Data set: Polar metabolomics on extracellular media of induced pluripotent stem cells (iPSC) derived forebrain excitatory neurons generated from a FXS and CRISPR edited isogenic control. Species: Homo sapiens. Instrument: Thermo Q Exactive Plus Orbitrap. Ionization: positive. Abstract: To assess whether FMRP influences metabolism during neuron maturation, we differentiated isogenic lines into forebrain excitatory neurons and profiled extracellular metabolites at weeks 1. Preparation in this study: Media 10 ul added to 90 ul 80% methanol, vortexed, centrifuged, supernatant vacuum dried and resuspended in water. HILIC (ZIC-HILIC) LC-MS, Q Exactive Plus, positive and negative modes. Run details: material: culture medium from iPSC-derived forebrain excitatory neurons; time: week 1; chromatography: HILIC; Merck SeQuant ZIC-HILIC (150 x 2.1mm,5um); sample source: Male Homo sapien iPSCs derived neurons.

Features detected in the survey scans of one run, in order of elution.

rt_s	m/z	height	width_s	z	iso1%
227	202.922	4.9e4	19	-	-
227	171.117	4.6e4	16	-	-
227	133.101	4.6e4	39	-	-
227	231.134	3.8e4	13	-	-
227	84.064	3.1e4	13	-	-
229	171.078	3.2e5	16	-	-
229	109.076	2.6e5	147	-	-
229	174.149	1.7e5	7	-	-
229	203.121	8.9e4	70	-	-
229	120.056	6.8e4	30	-	-
229	125.090	6.1e4	74	-	-
229	182.190	5.4e4	23	-	-
229	181.097	5.4e4	91	-	-
229	249.134	5.3e4	32	-	-
229	118.099	4.2e4	9	-	-
229	127.098	3.6e4	13	-	-
229	101.060	3.5e4	22	-	-
229	196.108	3.0e4	12	-	-
230	158.096	3.2e5	150	-	-
230	229.155	1.8e5	30	-	-
230	204.066	1.5e5	115	-	-
230	170.061	1.1e5	16	-	-
230	347.140	7.8e4	9	-	-
230	188.128	7.7e4	30	-	-
230	212.128	7.0e4	94	-	-
230	195.081	6.0e4	14	-	-
230	241.986	5.5e4	16	-	-
230	201.139	4.4e4	25	-	-
230	211.108	3.9e4	16	-	-
230	208.108	3.8e4	16	-	-
230	184.181	3.6e4	30	-	-
231	170.091	2.9e5	14	-	-
231	154.053	1.5e5	9	-	-
231	178.132	1.2e5	13	-	-
231	405.199	9.7e4	88	-	-
231	176.093	8.9e4	55	-	-
231	170.010	8.3e4	16	-	-
231	205.108	6.8e4	23	-	-
231	158.173	6.5e4	26	-	-
231	186.944	6.1e4	41	-	-
231	118.092	5.3e4	52	-	-
231	112.040	5.2e4	55	-	-
231	176.035	4.8e4	29	-	-
231	434.098	4.6e4	20	-	-
231	141.983	4.3e4	29	-	-
233	155.154	2.2e5	100	-	-
233	170.096	1.3e5	14	-	-
233	180.138	1.3e5	80	-	-
233	138.055	1.1e5	83	-	-
233	222.112	7.5e4	53	-	-
233	124.039	7.2e4	39	-	-
233	220.055	4.9e4	19	-	-
233	176.082	4.8e4	25	-	-
234	168.066	3.9e5	22	-	-
234	84.081	2.4e5	121	-	-
234	154.097	2.1e5	143	-	-
234	353.207	6.2e4	72	-	-
234	175.123	5.6e4	87	-	-
234	399.127	4.3e4	16	-	-
234	194.129	3.5e4	16	-	-
236	377.145	7.3e4	25	-	-
237	104.037	4.9e4	75	-	-
237	168.102	4.1e4	9	-	-
237	150.091	3.9e4	13	-	-
237	112.095	3.9e4	51	-	-
237	163.075	3.5e4	13	-	-
237	144.077	3.2e4	9	-	-
239	214.108	7.5e4	30	-	-
239	122.060	6.2e4	72	-	-
239	160.062	4.3e4	13	-	-
239	158.040	4.2e4	10	-	-
239	146.060	4.0e4	7	-	-
240	100.112	4.5e5	117	-	-
240	113.071	4.3e5	51	-	-
240	179.064	1.5e5	161	-	-
240	156.991	1.1e5	91	-	-
240	459.147	9.3e4	29	-	-
240	211.144	4.5e4	30	-	-
240	189.123	4.4e4	36	-	-
240	247.144	3.2e4	16	-	-
242	118.123	4.3e5	25	-	-
242	159.149	4.7e4	30	-	-
242	160.133	4.5e4	30	-	-
242	169.069	4.4e4	25	-	-
242	238.144	3.3e4	16	-	-
243	217.118	7.0e4	33	-	-
244	161.096	9.2e4	98	-	-
244	234.185	7.4e4	146	-	-
244	166.975	6.8e4	81	-	-
246	233.158	7.5e4	20	-	-
246	236.091	6.8e4	26	-	-
246	142.123	4.9e4	36	-	-
246	100.087	4.5e4	13	-	-
246	203.184	3.4e4	38	-	-
246	269.211	2.8e4	15	-	-
247	167.082	8.7e4	54	-	-
247	141.051	7.0e4	49	-	-
247	156.981	6.6e4	84	-	-
247	126.078	4.1e4	19	-	-
249	102.055	4.8e4	41	-	-
252	180.088	4.6e4	23	-	-
252	159.100	4.6e4	42	-	-
252	248.078	4.0e4	17	-	-
252	142.061	3.9e4	61	-	-
252	184.133	3.1e4	13	-	-
253	171.138	4.1e4	33	-	-
255	118.082	1.0e5	58	-	-
255	269.100	4.4e4	10	-	-
255	74.095	4.2e4	12	-	-
258	257.149	1.6e5	28	-	-
258	125.038	5.5e4	88	-	-
258	306.072	4.7e4	13	-	-
258	269.161	4.7e4	25	-	-
258	132.089	4.2e4	45	-	-
258	433.204	4.2e4	13	-	-
258	154.072	2.9e4	23	-	-
259	128.071	3.8e5	25	-	-
259	101.071	3.3e5	113	-	-
259	125.107	2.9e5	154	-	-
259	137.082	2.8e5	111	-	-
259	151.098	2.3e5	111	-	-
259	102.092	2.0e5	120	-	-
259	267.173	1.6e5	17	-	-
259	139.087	1.4e5	146	-	-
259	158.081	1.2e5	44	-	-
259	168.077	7.8e4	83	-	-
259	140.038	7.1e4	20	-	-
259	169.986	5.6e4	51	-	-
259	241.986	5.2e4	20	-	-
259	152.107	4.5e4	30	-	-
259	158.040	4.5e4	33	-	-
259	135.092	4.3e4	13	-	-
259	141.085	4.2e4	19	-	-
259	127.062	3.8e4	15	-	-
259	166.134	3.6e4	9	-	-
259	173.129	3.3e4	13	-	-
260	122.071	4.0e5	143	-	-
260	125.071	3.4e5	119	-	-
260	152.082	2.2e5	58	-	-
260	138.103	1.5e5	126	-	-
260	455.185	1.5e5	17	-	-
260	112.051	1.4e5	144	-	-
260	118.091	1.1e5	91	-	-
260	260.072	9.5e4	17	-	-
260	137.071	9.2e4	116	-	-
260	176.107	5.5e4	20	-	-
260	180.077	4.6e4	17	-	-
262	144.102	2.1e5	147	-	-
262	266.080	1.2e5	20	-	-
262	155.081	1.1e5	38	-	-
262	113.082	6.7e4	72	-	-
262	187.098	6.4e4	64	-	-
262	183.088	6.1e4	75	-	-
262	134.027	4.6e4	16	-	-
262	244.059	4.1e4	12	-	-
263	220.040	2.7e5	43	-	-
263	183.076	2.4e5	17	-	-
263	127.050	1.4e5	59	-	-
263	144.927	1.2e5	77	-	-
263	200.102	1.1e5	17	-	-
263	219.134	4.9e4	25	-	-
263	150.091	4.7e4	26	-	-
263	173.082	4.7e4	41	-	-
263	111.044	4.0e4	13	-	-
263	315.094	4.0e4	17	-	-
263	226.012	3.9e4	10	-	-
263	100.087	3.8e4	19	-	-
263	248.078	3.6e4	14	-	-
263	163.087	3.6e4	9	-	-
265	222.085	3.2e5	17	-	-
265	150.103	1.6e5	127	-	-
265	154.086	1.3e5	29	-	-
265	281.107	1.2e5	33	-	-
265	151.087	9.1e4	152	-	-
265	157.988	5.7e4	72	-	-
265	613.214	5.5e4	19	-	-
265	170.129	5.0e4	29	-	-
265	174.077	4.4e4	33	-	-
265	186.087	4.1e4	10	-	-
265	127.098	4.1e4	28	-	-
265	251.096	4.0e4	14	-	-
265	206.154	3.7e4	20	-	-
266	150.077	2.6e5	55	-	-
266	177.077	6.8e4	119	-	-
266	133.079	6.1e4	36	-	-
266	264.109	4.9e4	20	-	-
266	249.134	4.7e4	25	-	-
266	85.040	4.6e4	25	-	-
266	151.073	4.2e4	16	-	-
266	296.052	3.8e4	13	-	-
266	144.048	3.6e4	12	-	-
268	99.056	3.5e5	110	-	-
268	143.154	2.8e5	32	-	-
268	101.060	3.6e4	26	-	-
269	132.066	1.5e5	17	-	-
269	131.162	1.2e5	159	-	-
269	118.090	1.0e5	25	-	-
269	134.118	6.6e4	26	-	-
269	221.092	5.3e4	22	-	-
269	105.074	4.6e4	20	-	-
